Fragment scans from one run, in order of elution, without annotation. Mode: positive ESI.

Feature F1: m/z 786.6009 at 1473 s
idx | mass/charge | rel_int
:-: | :-: | :-:
1 | 447.6552 | 5
2 | 476.1407 | 3
3 | 494.2316 | 2
4 | 504.1278 | 100
5 | 504.6762 | 3
6 | 521.4614 | 2
7 | 522.0813 | 100
8 | 522.6193 | 4
9 | 524.1913 | 1
10 | 532.1864 | 4
11 | 550.1534 | 5
12 | 602.5098 | 2
13 | 603.2967 | 26
14 | 726.1373 | 1

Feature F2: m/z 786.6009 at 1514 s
idx | mass/charge | rel_int
:-: | :-: | :-:
1 | 265.2074 | 2
2 | 445.2160 | 2
3 | 448.1633 | 4
4 | 478.1647 | 7
5 | 504.2179 | 100
6 | 504.7598 | 1
7 | 522.2004 | 94
8 | 532.6024 | 9
9 | 548.4222 | 2
10 | 550.3094 | 2
11 | 603.4124 | 13

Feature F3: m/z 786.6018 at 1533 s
idx | mass/charge | rel_int
:-: | :-: | :-:
1 | 445.1559 | 12
2 | 496.2157 | 3
3 | 503.1015 | 3
4 | 504.1422 | 100
5 | 522.0866 | 80
6 | 530.0092 | 4
7 | 532.5383 | 1
8 | 601.4081 | 1
9 | 603.3016 | 20

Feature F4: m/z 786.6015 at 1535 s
idx | mass/charge | rel_int
:-: | :-: | :-:
1 | 265.1689 | 3
2 | 476.2081 | 3
3 | 478.1478 | 2
4 | 503.3977 | 2
5 | 504.1839 | 100
6 | 504.8474 | 1
7 | 522.0916 | 72
8 | 532.3486 | 6
9 | 548.5204 | 3
10 | 603.1617 | 30

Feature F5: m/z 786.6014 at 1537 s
idx | mass/charge | rel_int
:-: | :-: | :-:
1 | 444.9393 | 2
2 | 476.1599 | 2
3 | 478.3351 | 1
4 | 496.3339 | 1
5 | 502.1790 | 3
6 | 503.4803 | 4
7 | 504.2276 | 100
8 | 506.4339 | 7
9 | 522.2469 | 64
10 | 529.2613 | 2
11 | 603.2803 | 11
12 | 726.1196 | 3

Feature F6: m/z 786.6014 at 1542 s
idx | mass/charge | rel_int
:-: | :-: | :-:
1 | 494.3577 | 2
2 | 496.0077 | 2
3 | 503.5830 | 10
4 | 504.2674 | 100
5 | 522.1345 | 87
6 | 530.4254 | 8
7 | 548.5735 | 3
8 | 550.1794 | 3
9 | 603.3209 | 4

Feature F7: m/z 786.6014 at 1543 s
idx | mass/charge | rel_int
:-: | :-: | :-:
1 | 253.9258 | 1
2 | 445.1240 | 3
3 | 448.0809 | 2
4 | 478.1645 | 6
5 | 495.7660 | 2
6 | 504.1876 | 100
7 | 504.9473 | 3
8 | 505.9781 | 1
9 | 522.0657 | 44
10 | 524.1256 | 2
11 | 530.4286 | 2
12 | 549.9790 | 1
13 | 603.2678 | 10

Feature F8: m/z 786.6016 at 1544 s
idx | mass/charge | rel_int
:-: | :-: | :-:
1 | 478.4157 | 1
2 | 496.3344 | 3
3 | 503.6837 | 11
4 | 504.2036 | 100
5 | 522.1132 | 81
6 | 524.1129 | 1
7 | 530.1226 | 4
8 | 532.3601 | 1
9 | 548.3513 | 2
10 | 550.1540 | 2
11 | 603.2346 | 6
12 | 740.2458 | 2

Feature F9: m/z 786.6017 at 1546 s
idx | mass/charge | rel_int
:-: | :-: | :-:
1 | 416.8274 | 2
2 | 476.2553 | 4
3 | 478.0085 | 3
4 | 504.1354 | 100
5 | 521.3686 | 1
6 | 522.1049 | 68
7 | 523.8276 | 2
8 | 524.5297 | 2
9 | 530.1771 | 2
10 | 548.1165 | 2
11 | 603.2245 | 11
12 | 645.2823 | 2

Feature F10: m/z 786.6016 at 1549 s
idx | mass/charge | rel_int
:-: | :-: | :-:
1 | 445.1138 | 4
2 | 448.2151 | 2
3 | 476.1646 | 2
4 | 478.1081 | 3
5 | 480.3846 | 1
6 | 493.3336 | 1
7 | 502.1396 | 10
8 | 504.1815 | 100
9 | 522.1705 | 77
10 | 524.0204 | 2
11 | 529.9071 | 2
12 | 548.1477 | 6
13 | 549.8888 | 2
14 | 603.0717 | 9
15 | 603.7859 | 2

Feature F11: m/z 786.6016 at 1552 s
idx | mass/charge | rel_int
:-: | :-: | :-:
1 | 265.1238 | 1
2 | 339.2007 | 1
3 | 417.1510 | 1
4 | 449.7189 | 1
5 | 475.9875 | 3
6 | 478.0339 | 7
7 | 502.4708 | 4
8 | 504.1603 | 100
9 | 521.0708 | 2
10 | 522.0439 | 83
11 | 522.6135 | 3
12 | 524.1594 | 5
13 | 529.9904 | 3
14 | 548.3424 | 3
15 | 550.3667 | 1
16 | 599.5014 | 3
17 | 603.4402 | 19
18 | 646.0601 | 2
19 | 657.7750 | 3

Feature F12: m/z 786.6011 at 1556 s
idx | mass/charge | rel_int
:-: | :-: | :-:
1 | 422.2104 | 3
2 | 445.6884 | 3
3 | 478.0423 | 7
4 | 496.1507 | 3
5 | 503.5872 | 5
6 | 504.1909 | 100
7 | 506.3593 | 9
8 | 520.1235 | 5
9 | 522.0734 | 64
10 | 522.8414 | 1
11 | 523.7991 | 4
12 | 524.3973 | 6
13 | 530.1832 | 15
14 | 532.2022 | 4
15 | 548.1923 | 5
16 | 550.3553 | 3
17 | 601.0873 | 2
18 | 603.3398 | 17
19 | 643.1935 | 1
20 | 643.9418 | 3
21 | 674.0161 | 1
22 | 726.6379 | 2
23 | 766.5484 | 2

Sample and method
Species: Homo sapiens
Preparation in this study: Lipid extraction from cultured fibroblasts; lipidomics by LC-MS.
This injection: material: fibroblast cells; treatment: human cytomegalovirus infection
Dataset: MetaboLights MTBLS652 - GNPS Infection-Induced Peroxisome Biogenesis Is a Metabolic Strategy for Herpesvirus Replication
